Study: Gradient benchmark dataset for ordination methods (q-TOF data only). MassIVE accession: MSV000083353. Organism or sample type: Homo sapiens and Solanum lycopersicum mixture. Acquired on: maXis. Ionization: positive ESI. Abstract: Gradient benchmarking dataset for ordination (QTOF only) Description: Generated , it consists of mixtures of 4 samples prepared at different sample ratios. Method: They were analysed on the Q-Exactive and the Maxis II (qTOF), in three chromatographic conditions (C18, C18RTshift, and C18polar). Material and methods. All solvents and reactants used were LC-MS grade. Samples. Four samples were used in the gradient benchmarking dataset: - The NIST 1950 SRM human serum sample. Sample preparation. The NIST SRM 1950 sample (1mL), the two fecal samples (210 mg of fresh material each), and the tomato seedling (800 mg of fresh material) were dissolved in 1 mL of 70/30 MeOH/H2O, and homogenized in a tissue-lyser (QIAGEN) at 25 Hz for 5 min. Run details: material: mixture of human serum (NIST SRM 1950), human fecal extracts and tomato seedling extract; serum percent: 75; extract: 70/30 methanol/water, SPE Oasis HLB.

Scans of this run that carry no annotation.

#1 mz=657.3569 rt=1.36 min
High, > 50 %: m/z 357.231 525.755 540.002 602.029

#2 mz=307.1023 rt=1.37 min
High, > 50 %: m/z 261.105
Mid, 10–50 %: m/z 262.102
Low, ≤ 10 %: m/z 86.026 167.060 203.938 233.096 241.107 245.046 263.109

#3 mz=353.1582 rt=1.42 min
High, > 50 %: m/z 120.080 188.069
Mid, 10–50 %: m/z 146.059 189.072
Low, ≤ 10 %: m/z 103.053 144.080 147.064 159.089 221.101 245.949

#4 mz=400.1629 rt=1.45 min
High, > 50 %: m/z 133.969 221.107
Mid, 10–50 %: m/z 115.958 151.982 222.110 247.122 247.931 289.942 373.967 393.965

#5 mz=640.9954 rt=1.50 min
High, > 50 %: m/z 602.024
Mid, 10–50 %: m/z 582.014 603.023
Low, ≤ 10 %: m/z 123.992 540.005 562.007 601.957 619.968 622.029 637.971

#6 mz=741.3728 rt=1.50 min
High, > 50 %: m/z 293.109 622.037
Mid, 10–50 %: m/z 219.027 287.100 486.923

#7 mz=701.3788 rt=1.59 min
High, > 50 %: m/z 644.013
Mid, 10–50 %: m/z 621.966 622.019 623.040

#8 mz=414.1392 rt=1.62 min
High, > 50 %: m/z 221.108
Mid, 10–50 %: m/z 222.110 247.123 366.181
Low, ≤ 10 %: m/z 172.098 248.126

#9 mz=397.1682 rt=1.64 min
High, > 50 %: m/z 190.086 351.171
Mid, 10–50 %: m/z 115.959 118.062 133.969 151.976 164.069 221.106 339.220 352.174

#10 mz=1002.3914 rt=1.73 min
High, > 50 %: m/z 136.076
Mid, 10–50 %: m/z 119.050 133.058 137.077 223.105 244.097
Low, ≤ 10 %: m/z 84.044 102.054 226.117 622.036

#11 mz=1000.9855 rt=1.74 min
High, > 50 %: m/z 136.075
Mid, 10–50 %: m/z 133.060
Low, ≤ 10 %: m/z 84.044 98.024 119.051 137.080 209.059 227.066 299.142 932.184

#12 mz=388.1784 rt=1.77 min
High, > 50 %: m/z 133.063 191.068
Mid, 10–50 %: m/z 163.077 192.069 250.118 353.156 371.163
Low, ≤ 10 %: m/z 112.083 173.058 179.071
